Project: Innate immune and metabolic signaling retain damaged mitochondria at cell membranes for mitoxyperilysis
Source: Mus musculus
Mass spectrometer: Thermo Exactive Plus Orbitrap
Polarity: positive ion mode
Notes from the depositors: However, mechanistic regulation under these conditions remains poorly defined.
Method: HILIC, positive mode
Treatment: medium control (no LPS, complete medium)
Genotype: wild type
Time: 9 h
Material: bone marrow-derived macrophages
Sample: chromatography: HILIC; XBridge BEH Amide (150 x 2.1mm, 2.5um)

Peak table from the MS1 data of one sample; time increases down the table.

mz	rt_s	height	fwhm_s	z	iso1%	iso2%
328.232	501	3.0e5	14	-	-	-
662.499	501	2.6e5	7	-	-	-
112.087	506	4.3e5	10	-	-	-
226.180	506	4.3e5	10	-	-	-
151.098	506	3.7e5	14	-	-	-
141.102	509	9.8e5	26	-	-	-
116.082	509	6.0e5	86	-	-	-
152.057	509	3.0e5	43	-	-	-
732.552	511	1.8e6	36	1	41	-
349.182	511	6.6e5	17	1	13	-
754.532	511	5.3e5	31	-	-	-
758.566	511	2.9e5	26	1	44	-
344.227	513	6.2e5	14	-	-	-
734.568	513	3.8e5	62	1	57	-
203.139	513	2.9e5	29	-	-	-
718.536	516	2.7e5	45	-	-	-
760.582	518	7.3e5	60	1	52	16
706.536	520	2.0e6	38	1	41	9
704.520	520	7.9e5	31	1	44	-
388.253	520	3.3e5	19	-	-	-
393.209	520	2.9e5	21	-	-	-
338.049	523	4.6e5	26	-	-	-
343.005	523	4.5e5	26	-	-	-
728.518	523	4.1e5	48	1	52	-
340.046	523	3.6e5	29	-	-	-
345.002	523	3.4e5	29	-	-	-
347.960	523	2.7e5	26	-	-	-
136.062	525	2.0e6	26	1	6	-
217.104	528	1.4e6	36	1	8	-
314.091	528	4.7e5	19	-	-	-
195.123	530	4.7e5	29	-	-	-
299.093	530	2.8e5	22	-	-	-
240.045	532	3.0e5	14	-	-	-
194.081	535	1.1e6	10	-	-	-
238.045	535	8.7e5	7	-	-	-
408.212	535	5.1e5	10	-	-	-
239.148	535	4.6e5	38	-	-	-
453.270	535	3.6e5	10	-	-	-
344.206	537	3.0e6	14	1	18	-
321.130	537	2.9e6	9	1	13	-
